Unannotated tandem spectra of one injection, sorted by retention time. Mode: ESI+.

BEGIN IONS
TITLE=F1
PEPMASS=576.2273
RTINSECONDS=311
233.0735 8
245.1456 10
261.1047 57
337.1082 100
338.0983 26
339.1150 6
339.2158 7
365.1336 66
366.1368 25
397.3061 7
END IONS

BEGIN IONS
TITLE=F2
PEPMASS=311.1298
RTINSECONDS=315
152.1166 69
154.0622 65
165.1237 86
169.0745 76
187.1387 94
189.1178 100
207.1413 67
209.1157 88
211.1689 68
295.2222 88
END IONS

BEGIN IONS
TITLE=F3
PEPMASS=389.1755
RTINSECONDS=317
111.1129 66
163.0832 100
233.0755 78
313.1619 71
315.0792 53
320.2108 54
355.2034 53
369.1793 64
369.2200 80
387.2191 60
END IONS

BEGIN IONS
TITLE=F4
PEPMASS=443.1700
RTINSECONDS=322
119.0873 16
121.1032 18
161.0597 15
165.0556 14
179.0715 17
233.0819 100
234.0644 27
255.0656 15
333.1246 15
390.8374 15
END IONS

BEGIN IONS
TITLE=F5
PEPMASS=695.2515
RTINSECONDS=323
337.0430 7
337.1075 44
338.1093 13
379.1106 100
379.1730 8
380.1252 22
381.0707 12
381.1295 82
382.0655 7
382.1383 18
END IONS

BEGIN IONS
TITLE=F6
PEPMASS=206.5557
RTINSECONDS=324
105.0104 18
105.0350 100
150.9789 19
151.0732 18
196.9951 12
END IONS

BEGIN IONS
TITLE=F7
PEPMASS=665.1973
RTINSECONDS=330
181.0921 26
223.1000 20
261.1125 28
337.1018 100
338.1090 34
349.2054 26
353.0592 31
353.1992 23
365.1367 20
368.1813 25
END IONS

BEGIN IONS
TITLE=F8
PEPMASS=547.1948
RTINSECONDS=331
233.0809 13
337.1034 100
338.1117 21
545.3123 4
545.3451 3
END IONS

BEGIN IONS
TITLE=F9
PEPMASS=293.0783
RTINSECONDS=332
105.0335 8
106.0357 8
149.0569 10
235.1264 6
241.0421 6
274.0870 7
274.1449 9
275.0553 7
291.1033 5
293.0747 100
END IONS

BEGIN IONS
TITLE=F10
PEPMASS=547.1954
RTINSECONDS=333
175.1506 3
233.0800 17
293.0791 3
337.1058 100
338.1080 21
545.1823 7
545.2977 4
END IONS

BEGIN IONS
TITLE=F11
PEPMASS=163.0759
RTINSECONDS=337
105.0343 17
110.0677 3
163.0723 100
END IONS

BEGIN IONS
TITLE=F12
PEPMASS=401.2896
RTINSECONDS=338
149.0223 7
163.0712 5
169.0756 6
203.1288 6
299.1880 6
345.1575 6
383.2726 5
395.2156 6
399.0670 10
401.2865 100
END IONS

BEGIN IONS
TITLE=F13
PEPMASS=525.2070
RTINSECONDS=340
89.0603 7
91.0519 7
157.0807 7
253.1429 23
254.1447 8
261.1063 15
305.0992 25
409.1414 7
491.3106 7
525.2064 100
END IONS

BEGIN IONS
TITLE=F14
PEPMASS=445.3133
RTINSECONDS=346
118.0866 20
160.9835 17
231.0923 26
233.0840 29
234.0604 24
321.1421 16
389.1841 17
431.2002 16
443.2918 17
445.3088 100
END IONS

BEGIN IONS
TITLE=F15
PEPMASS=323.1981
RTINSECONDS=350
137.0000 100
153.0764 11
155.0111 21
193.0624 25
211.0699 54
215.0363 9
249.1281 14
267.0937 9
267.1354 75
268.1418 11
END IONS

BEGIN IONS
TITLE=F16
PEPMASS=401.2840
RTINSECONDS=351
149.0607 18
163.0808 30
164.0989 20
197.0055 16
205.0969 19
232.9948 18
259.1575 18
399.2572 19
399.2862 21
401.2884 100
END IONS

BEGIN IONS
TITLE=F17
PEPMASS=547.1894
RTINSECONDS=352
233.0709 15
261.1071 9
262.1147 5
337.1029 100
338.1124 13
339.1123 9
545.3129 4
545.3503 5
END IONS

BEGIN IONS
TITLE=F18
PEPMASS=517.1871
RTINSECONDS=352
133.0918 15
149.0336 18
173.0897 17
201.1154 15
233.0008 16
233.0793 100
265.1086 14
285.0305 16
515.3244 33
515.3598 27
END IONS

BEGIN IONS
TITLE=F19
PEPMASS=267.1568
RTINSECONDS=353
163.0760 19
163.1118 18
200.9824 14
215.0176 17
226.1801 17
238.2254 22
249.2147 33
251.1623 14
261.1331 15
267.1535 100
END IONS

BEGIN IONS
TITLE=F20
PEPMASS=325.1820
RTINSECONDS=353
77.0390 20
138.9737 55
149.0625 18
156.9915 84
213.0554 100
249.1230 22
265.2484 22
269.0726 27
269.1170 87
323.1904 20
END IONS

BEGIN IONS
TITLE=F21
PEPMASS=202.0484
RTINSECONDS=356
87.0328 17
117.0731 11
121.1018 12
177.9333 5
180.0031 14
194.0619 20
202.0514 100
END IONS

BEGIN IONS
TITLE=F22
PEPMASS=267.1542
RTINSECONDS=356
125.1312 11
177.1384 15
209.1662 14
249.1442 12
250.1541 15
251.1976 15
265.1849 18
267.1548 100
END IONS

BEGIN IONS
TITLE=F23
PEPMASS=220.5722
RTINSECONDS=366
105.0363 34
106.0386 16
163.0796 100
164.0292 10
197.0140 13
200.9933 14
215.0096 14
END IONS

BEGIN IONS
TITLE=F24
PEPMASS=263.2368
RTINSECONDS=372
109.0878 6
119.0899 6
123.0839 7
123.1131 8
127.1116 8
176.1506 8
220.2107 7
245.2313 30
253.0668 6
263.2336 100
END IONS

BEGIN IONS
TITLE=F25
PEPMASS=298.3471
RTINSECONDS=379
95.0839 6
109.1009 14
141.1272 6
158.1871 5
167.1400 6
181.1247 6
279.1902 5
279.2316 73
280.2396 16
298.3454 100
END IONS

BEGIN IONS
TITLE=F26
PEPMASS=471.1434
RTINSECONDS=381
127.1466 12
133.0881 24
149.0674 18
177.1189 24
221.0471 11
261.1119 14
353.2191 12
353.2553 12
469.2946 18
471.1460 100
END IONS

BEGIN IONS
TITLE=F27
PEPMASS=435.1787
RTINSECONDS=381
144.1009 24
147.1169 21
241.1901 20
241.2184 30
248.1425 16
285.1606 19
315.0844 19
419.3413 18
433.2573 20
435.1768 100
END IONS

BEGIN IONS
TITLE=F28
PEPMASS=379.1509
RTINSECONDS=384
158.9267 5
230.0487 5
273.1160 5
295.1849 5
301.2600 7
319.2169 7
359.2414 5
363.3150 8
377.2977 6
379.1468 100
END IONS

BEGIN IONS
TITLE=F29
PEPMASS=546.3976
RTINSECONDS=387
133.0878 16
177.1102 15
233.0788 28
337.0516 16
337.0922 100
338.1075 26
485.3456 18
529.3203 17
529.3723 29
546.4037 84
END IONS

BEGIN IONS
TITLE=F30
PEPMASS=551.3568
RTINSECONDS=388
117.0954 6
127.1448 6
177.1170 9
265.1716 7
283.1880 6
337.1030 7
338.0995 7
350.1644 6
371.2251 7
551.3546 100
END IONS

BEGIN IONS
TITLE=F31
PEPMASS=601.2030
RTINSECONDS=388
133.0860 16
177.1113 18
233.0790 10
261.1106 15
265.2465 9
349.2590 10
364.1875 8
365.1326 76
366.1419 15
601.2070 100
END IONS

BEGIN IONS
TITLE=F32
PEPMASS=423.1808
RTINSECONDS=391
85.0990 38
163.0853 29
177.1168 37
230.1008 30
239.1487 42
279.2275 27
283.1875 24
375.2466 26
408.3341 30
421.3511 100
END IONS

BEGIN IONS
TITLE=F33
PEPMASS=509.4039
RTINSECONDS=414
89.0603 23
117.0888 19
133.0827 58
149.1304 19
175.1064 23
177.1003 27
177.1083 33
283.1759 18
327.1962 100
509.3983 99
END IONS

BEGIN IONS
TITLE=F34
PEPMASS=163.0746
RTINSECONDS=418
105.0119 11
105.0363 29
106.0326 7
145.0233 13
163.0777 100
END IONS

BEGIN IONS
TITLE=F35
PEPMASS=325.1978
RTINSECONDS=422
121.0959 2
123.1115 2
125.8704 2
186.2280 2
211.1685 2
269.1174 2
285.1686 2
313.0993 2
315.8014 3
325.1988 100
END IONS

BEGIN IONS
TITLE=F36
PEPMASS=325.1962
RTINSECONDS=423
186.2241 5
213.1834 3
215.0219 3
235.1006 3
247.2078 2
265.2206 3
267.2610 2
289.2490 2
307.2823 3
325.1987 100
END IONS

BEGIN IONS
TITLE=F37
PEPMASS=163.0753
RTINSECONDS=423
105.0072 40
105.0313 100
106.0304 35
END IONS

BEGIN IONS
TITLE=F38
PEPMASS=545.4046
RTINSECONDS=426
121.1071 1
166.0845 1
175.1300 2
227.1354 1
233.0819 2
278.1822 2
337.0371 1
337.1065 23
338.1042 4
545.3994 100
END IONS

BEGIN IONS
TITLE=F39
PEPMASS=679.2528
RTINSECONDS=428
337.0458 4
337.1013 48
338.1031 9
365.1357 100
366.1391 23
367.1424 6
677.3524 3
677.4800 44
END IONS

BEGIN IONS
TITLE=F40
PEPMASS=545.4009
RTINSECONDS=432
125.0905 3
175.1360 3
233.0810 3
320.7183 3
337.1066 31
338.0944 5
447.2777 4
528.3857 3
543.3444 4
545.4034 100
END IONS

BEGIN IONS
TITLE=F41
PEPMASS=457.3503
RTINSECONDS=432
135.1210 10
245.1571 16
246.1459 11
409.3391 11
439.3647 17
440.3291 12
441.3217 12
455.3239 19
455.3485 14
457.3552 100
END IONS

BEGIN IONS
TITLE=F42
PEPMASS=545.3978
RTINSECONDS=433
99.0854 7
134.0921 7
175.0783 8
231.1400 6
233.0753 12
283.2390 6
337.1073 100
338.1111 8
357.2775 6
545.3968 96
END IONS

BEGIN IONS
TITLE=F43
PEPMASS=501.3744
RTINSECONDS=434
85.1039 5
121.0727 4
179.1500 4
216.9359 5
229.2173 5
258.2303 4
261.1032 6
498.3444 4
499.3731 18
501.3792 100
END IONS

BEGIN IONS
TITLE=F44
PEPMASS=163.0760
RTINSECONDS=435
105.0360 47
163.0773 100
END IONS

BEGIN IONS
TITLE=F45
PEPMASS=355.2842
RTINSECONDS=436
110.1048 12
127.0815 13
155.1166 10
193.1906 11
211.1395 17
311.0356 12
313.2694 14
331.3162 13
353.2669 11
355.2794 100
END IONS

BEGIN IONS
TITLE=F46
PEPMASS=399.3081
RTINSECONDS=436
93.0729 9
163.0833 13
169.1022 14
173.1253 8
189.1135 11
217.1899 7
239.2397 9
249.2247 10
397.2670 8
399.3047 100
END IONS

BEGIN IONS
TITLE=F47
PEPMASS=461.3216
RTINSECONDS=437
181.0499 6
217.1822 5
251.1832 5
257.2087 5
269.2113 7
287.2770 5
343.0590 6
343.0932 5
405.3199 5
461.3241 100
END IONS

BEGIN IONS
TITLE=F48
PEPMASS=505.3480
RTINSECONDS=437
171.0491 6
185.1935 6
215.0801 6
243.1369 6
265.0820 6
431.3010 6
463.2927 6
502.3686 14
503.3414 11
505.3445 100
END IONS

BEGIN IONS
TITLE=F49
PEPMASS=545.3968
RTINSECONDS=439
109.0952 11
233.0814 17
279.0509 11
334.1986 6
337.0394 7
337.1058 47
338.0750 9
338.1111 6
509.1647 5
545.3984 100
END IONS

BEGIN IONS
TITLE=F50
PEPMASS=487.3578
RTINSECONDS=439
199.0263 6
239.2223 5
244.9743 6
279.2491 6
412.3612 7
427.3479 6
469.3046 6
485.2795 7
485.3472 13
487.3554 100
END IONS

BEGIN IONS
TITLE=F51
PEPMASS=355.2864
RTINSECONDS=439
109.0999 64
169.1390 43
237.1058 49
265.2545 100
310.2233 47
313.2670 63
319.2670 52
331.2999 58
339.2928 56
353.2542 57
END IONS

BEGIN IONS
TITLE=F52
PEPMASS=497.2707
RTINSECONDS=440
133.0858 2
365.1884 3
385.1429 4
393.1867 4
441.2083 26
442.1997 3
479.3981 4
482.3527 2
495.2619 7
497.2726 100
END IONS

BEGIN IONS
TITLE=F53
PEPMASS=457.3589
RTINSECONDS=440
87.0477 39
109.0737 40
111.1302 45
189.1620 57
191.1842 40
271.1565 100
322.2695 43
439.3585 70
440.3423 40
455.2971 46
END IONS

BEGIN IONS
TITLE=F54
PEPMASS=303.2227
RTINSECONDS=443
89.0223 28
109.0971 8
125.1352 12
143.1039 11
145.0865 100
201.1584 21
234.0702 8
287.1801 9
294.1767 8
303.2209 28
END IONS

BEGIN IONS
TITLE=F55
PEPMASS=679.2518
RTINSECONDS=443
337.0260 4
337.1046 38
338.1070 12
365.1355 100
366.1397 22
367.1436 4
677.2372 6
677.4276 4
END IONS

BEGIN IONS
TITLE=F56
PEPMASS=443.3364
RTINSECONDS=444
91.0574 12
95.0883 12
259.0235 13
315.0924 13
396.3354 11
425.3756 13
426.3274 13
427.3547 12
441.3288 32
443.3340 100
END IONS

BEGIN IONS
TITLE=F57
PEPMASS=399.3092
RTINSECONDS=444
99.0694 36
109.0986 29
189.1386 45
205.2066 30
211.0854 41
219.2175 30
283.2836 29
339.2375 43
397.2894 100
397.3147 95
END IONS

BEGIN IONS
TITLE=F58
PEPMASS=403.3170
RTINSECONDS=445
99.1192 19
141.1209 17
155.1087 19
163.0706 29
171.1389 100
193.1230 19
301.1357 15
315.1924 19
367.3067 16
401.3322 19
END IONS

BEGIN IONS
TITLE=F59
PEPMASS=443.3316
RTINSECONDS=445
99.1237 8
133.1028 8
191.1803 13
195.1817 15
252.1853 11
304.3091 9
314.3038 8
389.1274 9
441.3099 19
443.3351 100
END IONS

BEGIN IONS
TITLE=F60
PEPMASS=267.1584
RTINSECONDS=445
181.1559 39
213.1281 49
233.2262 100
265.2404 53
END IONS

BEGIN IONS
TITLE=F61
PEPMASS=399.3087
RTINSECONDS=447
111.0772 100
151.1136 75
185.1265 75
215.1850 77
251.1380 72
270.1443 79
343.2643 100
358.2010 96
363.2464 83
397.2965 98
END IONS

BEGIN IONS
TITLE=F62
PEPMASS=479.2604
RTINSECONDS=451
154.1301 11
183.1191 9
197.1192 10
267.1624 10
423.1860 10
441.2925 10
441.3424 11
459.3494 11
460.3267 13
479.2668 100
END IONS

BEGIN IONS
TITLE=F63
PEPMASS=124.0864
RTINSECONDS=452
90.4635 6
114.5024 7
124.0893 100
END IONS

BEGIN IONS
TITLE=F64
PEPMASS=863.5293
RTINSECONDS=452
105.0720 4
253.2181 5
259.2346 4
273.2291 4
401.2867 4
467.3093 4
523.2721 4
547.1423 4
842.8629 4
863.5225 100
END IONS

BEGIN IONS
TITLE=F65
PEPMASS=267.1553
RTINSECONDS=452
249.1409 17
251.1725 7
267.1525 100
END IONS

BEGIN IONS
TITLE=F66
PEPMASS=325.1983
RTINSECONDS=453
109.0436 5
185.1261 4
207.0992 5
243.2135 5
262.0969 3
267.2728 6
269.1337 5
307.2454 4
309.2813 7
325.1995 100
END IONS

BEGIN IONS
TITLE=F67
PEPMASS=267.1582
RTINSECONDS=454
157.9413 4
193.1212 15
247.2333 7
249.1445 11
251.2263 13
267.1556 100
END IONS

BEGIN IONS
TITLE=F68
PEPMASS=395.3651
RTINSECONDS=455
89.0578 20
107.0850 23
159.1127 31
201.1737 26
241.2044 22
269.0974 19
350.3418 22
380.2886 56
380.3147 100
395.3668 73
END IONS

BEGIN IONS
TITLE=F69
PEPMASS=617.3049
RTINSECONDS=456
179.0625 8
269.1109 12
269.1346 18
315.0977 18
331.0915 7
389.1743 12
615.3282 7
615.4142 9
615.4437 10
617.3023 100
END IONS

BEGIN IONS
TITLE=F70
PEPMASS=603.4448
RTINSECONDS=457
256.9814 16
289.1395 15
291.2619 16
315.1000 30
335.2163 21
365.1403 36
527.2313 17
601.2986 100
601.3873 16
603.4481 67
END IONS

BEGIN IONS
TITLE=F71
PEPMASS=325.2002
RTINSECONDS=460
85.0758 7
113.1355 4
127.1087 5
141.0919 6
209.1369 5
233.1460 4
263.0554 5
281.2925 5
297.1512 4
325.1985 100
END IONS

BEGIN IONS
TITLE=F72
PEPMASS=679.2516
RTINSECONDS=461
309.2762 3
337.0581 9
337.1046 50
338.0871 3
338.1157 8
365.1355 100
366.1436 23
677.4344 4
END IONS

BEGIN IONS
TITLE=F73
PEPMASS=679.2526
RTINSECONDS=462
117.0928 4
337.1077 45
338.0963 11
365.0522 5
365.1373 100
366.1362 19
367.1349 6
677.4038 4
677.4603 4
677.4887 5
END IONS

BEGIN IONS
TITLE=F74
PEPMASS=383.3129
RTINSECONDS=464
97.0642 6
122.1001 7
151.0049 6
240.2450 7
268.0573 7
325.2812 6
338.3401 13
357.1768 6
368.3427 6
383.3112 100
END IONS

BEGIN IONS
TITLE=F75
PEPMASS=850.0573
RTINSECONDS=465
247.1485 13
267.2677 16
275.2128 17
335.2133 16
383.3138 14
447.2579 16
807.9180 14
807.9963 100
847.5443 37
850.0566 38
END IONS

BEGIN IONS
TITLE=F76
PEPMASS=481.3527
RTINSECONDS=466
125.0072 3
150.1265 4
235.0643 3
289.2687 5
351.2895 3
367.1702 4
407.3834 4
436.2145 4
479.3948 5
481.3490 100
END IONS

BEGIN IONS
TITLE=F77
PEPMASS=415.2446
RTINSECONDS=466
115.0754 7
139.0772 9
139.1107 9
176.1468 10
215.1443 8
233.0669 7
309.2828 28
310.2864 10
413.3211 9
415.2467 100
END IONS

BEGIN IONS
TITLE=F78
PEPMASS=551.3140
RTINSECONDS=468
177.1053 8
268.1418 8
271.1367 12
337.1003 10
451.2354 13
459.3055 8
477.2371 10
549.3415 8
549.3932 9
551.3181 100
END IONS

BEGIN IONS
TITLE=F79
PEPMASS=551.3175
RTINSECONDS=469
340.1211 5
451.2528 5
477.2470 5
479.2641 5
495.2387 5
534.9763 5
549.2995 7
549.3530 13
549.3875 6
551.3192 100
END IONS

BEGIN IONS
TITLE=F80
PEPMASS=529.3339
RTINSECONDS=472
197.0782 32
198.0843 26
251.0592 86
252.0654 51
269.0619 56
283.1657 28
325.1303 100
326.1347 21
381.1953 54
527.3909 40
END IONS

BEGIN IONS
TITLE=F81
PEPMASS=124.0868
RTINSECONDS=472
104.0421 5
124.0883 100
END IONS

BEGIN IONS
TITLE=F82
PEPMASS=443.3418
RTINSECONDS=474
189.1593 14
201.1535 15
211.1611 14
255.0195 14
340.2520 17
389.1735 23
405.3845 15
423.3571 14
441.3903 20
443.3444 100
END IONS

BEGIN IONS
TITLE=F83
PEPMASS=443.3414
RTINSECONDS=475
123.0811 47
177.1622 46
217.1237 47
233.0744 54
343.1689 62
389.3256 44
409.3440 60
423.3652 80
441.3308 67
441.3701 100
END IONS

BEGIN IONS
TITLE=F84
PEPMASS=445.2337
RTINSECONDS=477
95.0828 15
145.1024 16
149.1104 18
239.1799 20
371.1426 16
409.3433 22
427.3363 17
427.3636 20
443.3325 100
445.2278 51
END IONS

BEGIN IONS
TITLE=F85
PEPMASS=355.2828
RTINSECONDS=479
95.0847 43
115.0561 36
145.0869 36
227.0326 53
230.1238 37
298.2601 49
301.2748 44
314.3079 34
331.2989 100
332.1618 50
END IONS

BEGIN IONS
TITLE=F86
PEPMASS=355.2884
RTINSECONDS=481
156.9333 25
167.1194 100
221.9958 78
222.0468 92
230.1238 88
279.2356 64
282.0159 57
336.3097 31
353.2200 39
353.3087 43
END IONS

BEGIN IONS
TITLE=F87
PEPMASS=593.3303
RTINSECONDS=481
209.0046 57
251.1211 65
299.2517 58
365.1459 58
391.1932 70
537.2700 91
538.2403 57
538.2748 69
539.2780 100
591.4229 64
END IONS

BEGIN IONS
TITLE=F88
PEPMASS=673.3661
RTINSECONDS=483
115.0704 11
186.1276 9
233.1823 17
277.0766 9
291.1221 9
293.0614 10
407.2129 21
408.2119 9
670.4395 9
673.3703 100
END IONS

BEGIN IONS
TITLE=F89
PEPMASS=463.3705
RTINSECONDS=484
193.1833 33
381.3547 29
399.3614 36
400.3633 29
409.3457 45
427.3612 100
428.3453 49
445.3723 56
460.3213 26
463.3712 22
END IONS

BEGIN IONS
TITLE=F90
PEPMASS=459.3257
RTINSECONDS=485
153.0968 11
274.1824 5
275.2738 7
303.1994 5
423.3636 8
457.2181 5
457.2750 5
457.3228 11
457.3592 5
459.3251 100
END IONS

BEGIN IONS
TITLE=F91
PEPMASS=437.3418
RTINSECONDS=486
95.0840 4
135.1172 3
163.1508 4
191.1618 3
237.1126 3
273.2624 3
281.1987 4
297.2281 6
419.4060 4
437.3434 100
END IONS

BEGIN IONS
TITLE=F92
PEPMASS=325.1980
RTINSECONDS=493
125.0947 6
227.1236 10
256.2682 6
265.2560 13
268.2722 7
276.2679 10
285.2342 9
285.2693 7
286.2673 6
325.2001 100
END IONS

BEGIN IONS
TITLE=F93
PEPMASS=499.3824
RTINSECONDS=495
111.1017 70
135.1180 70
151.0672 91
177.1245 79
217.0854 73
233.0640 79
432.1042 75
442.3542 77
497.3466 71
497.3931 100
END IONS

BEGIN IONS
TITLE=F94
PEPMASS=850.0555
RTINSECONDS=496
225.9299 30
248.9190 30
287.1444 27
305.2036 30
440.0000 28
442.9577 27
508.3979 31
807.9111 70
807.9824 100
850.0674 51
END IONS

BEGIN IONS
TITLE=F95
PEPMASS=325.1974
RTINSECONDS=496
95.0883 62
127.0302 61
138.9310 62
145.0420 85
171.1367 76
201.1379 75
225.1747 67
286.2841 57
307.2622 100
323.2144 52
END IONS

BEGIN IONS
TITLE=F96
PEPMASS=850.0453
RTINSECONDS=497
127.1506 15
229.1333 16
326.2845 14
337.0916 16
442.3675 14
451.9776 13
736.4589 13
807.9840 100
847.5215 15
850.0364 22
END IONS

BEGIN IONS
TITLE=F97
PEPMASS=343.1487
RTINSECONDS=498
105.0340 9
106.0365 8
137.1332 7
163.0365 13
163.0738 100
164.0766 33
219.0662 5
323.3075 6
325.2780 7
341.0609 6
END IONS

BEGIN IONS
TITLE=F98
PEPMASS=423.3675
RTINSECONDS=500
107.0819 42
180.9884 62
201.1525 34
203.1810 40
205.1550 35
205.1922 100
231.1736 34
231.2081 51
285.2612 35
421.3461 52
END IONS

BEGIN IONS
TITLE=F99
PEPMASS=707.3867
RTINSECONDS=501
117.0693 9
117.0936 32
175.1248 9
233.1772 10
309.2285 10
365.1380 23
505.2727 10
651.2881 7
652.3110 9
707.3942 100
END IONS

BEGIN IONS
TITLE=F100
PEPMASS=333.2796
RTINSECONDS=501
149.0351 27
149.0636 50
150.0664 23
239.1762 18
267.2202 14
279.2081 12
287.8486 7
314.9987 7
333.2779 100
END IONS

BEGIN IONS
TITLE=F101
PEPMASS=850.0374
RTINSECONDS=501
403.2718 26
422.1943 27
455.3549 63
471.9446 27
493.3542 27
533.2648 26
663.2015 27
684.5858 35
689.5851 32
808.0092 100
END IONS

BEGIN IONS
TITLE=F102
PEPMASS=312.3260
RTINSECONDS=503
116.1112 5
153.1558 6
181.1501 6
184.0755 4
248.2254 3
256.2593 4
293.1601 4
293.1947 4
310.2875 3
312.3248 100
END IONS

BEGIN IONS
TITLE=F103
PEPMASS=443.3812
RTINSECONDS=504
96.0943 21
161.1386 23
169.1211 20
177.1639 43
191.1806 35
193.1558 26
427.3438 21
441.3163 21
441.3575 22
443.3864 100
END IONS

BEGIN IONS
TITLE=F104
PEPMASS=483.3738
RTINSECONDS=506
177.1511 5
271.3105 4
422.3606 5
465.2418 4
467.2476 5
467.2638 5
480.3488 8
481.2957 5
481.3658 10
483.3783 100
END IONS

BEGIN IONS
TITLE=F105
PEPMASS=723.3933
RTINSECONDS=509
265.2323 11
281.1933 14
310.2838 11
365.1251 12
412.3705 12
665.3058 11
667.3101 18
668.3113 17
721.4208 20
723.3903 100
END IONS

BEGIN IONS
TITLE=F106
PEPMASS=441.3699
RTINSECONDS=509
95.0867 44
109.1022 42
135.1193 24
175.1072 24
191.1794 31
194.1653 26
205.1897 31
283.2281 24
371.0209 28
441.3638 100
END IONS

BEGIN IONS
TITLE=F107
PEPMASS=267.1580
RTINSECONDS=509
149.1104 7
267.1562 100
END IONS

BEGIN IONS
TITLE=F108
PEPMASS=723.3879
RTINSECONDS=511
411.3668 9
499.1479 7
521.2814 8
555.1991 10
667.3300 12
668.3270 7
720.5214 8
721.4552 9
721.5043 9
723.3860 100
END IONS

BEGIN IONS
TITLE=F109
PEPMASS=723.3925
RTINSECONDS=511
185.8451 25
226.1739 22
325.1857 23
389.1572 28
410.3052 20
459.2740 20
667.2764 25
721.3488 23
721.4948 41
723.3870 100
END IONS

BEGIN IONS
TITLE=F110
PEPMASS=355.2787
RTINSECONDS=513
80.0791 4
153.1652 11
171.1236 15
193.1859 7
222.0331 6
222.0578 7
320.1989 5
355.2808 100
END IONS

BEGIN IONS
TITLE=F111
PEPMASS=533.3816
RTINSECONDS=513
107.0880 21
149.1349 27
166.1300 15
205.0667 16
220.1467 15
234.1529 16
311.2399 16
313.2749 20
481.2550 16
533.3894 100
END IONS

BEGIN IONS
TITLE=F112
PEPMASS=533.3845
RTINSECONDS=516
125.0575 19
175.1066 30
211.1389 22
236.1371 20
250.0966 24
384.2679 19
412.2684 27
471.3733 20
531.3026 18
531.3729 100
END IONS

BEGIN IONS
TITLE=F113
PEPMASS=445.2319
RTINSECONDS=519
98.1037 20
111.1078 21
137.1273 25
189.1684 20
234.0652 26
264.2318 20
401.3870 21
427.3862 20
443.3189 67
445.2253 100
END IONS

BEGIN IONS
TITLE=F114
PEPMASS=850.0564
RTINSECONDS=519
265.1316 14
291.1941 14
311.1396 14
433.3048 19
437.1553 14
451.9682 17
545.4744 15
807.9869 100
808.9645 14
847.6151 18
END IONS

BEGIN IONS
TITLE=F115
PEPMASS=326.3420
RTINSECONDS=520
291.1758 100
END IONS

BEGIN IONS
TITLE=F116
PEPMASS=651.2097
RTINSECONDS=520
171.1401 11
240.1677 7
298.1807 7
337.1063 100
338.1168 15
407.2805 7
647.4977 11
649.2100 7
649.4203 8
649.4885 9
END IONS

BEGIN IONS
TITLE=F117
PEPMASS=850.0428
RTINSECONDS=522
175.1329 27
549.3573 27
565.3443 25
675.9859 32
795.4749 27
807.8909 25
807.9281 32
807.9986 100
808.9991 35
850.0471 75
END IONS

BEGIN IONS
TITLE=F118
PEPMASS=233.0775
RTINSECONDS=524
95.0475 16
233.0793 100
END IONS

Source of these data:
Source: Homo sapiens
Acquired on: maXis
This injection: material: skin swab; method: reverse phase C18, positive ESI, maXis II; treatment: decomposition of donor body outdoors; clinical group: deceased; extract: 80% methanol
Study: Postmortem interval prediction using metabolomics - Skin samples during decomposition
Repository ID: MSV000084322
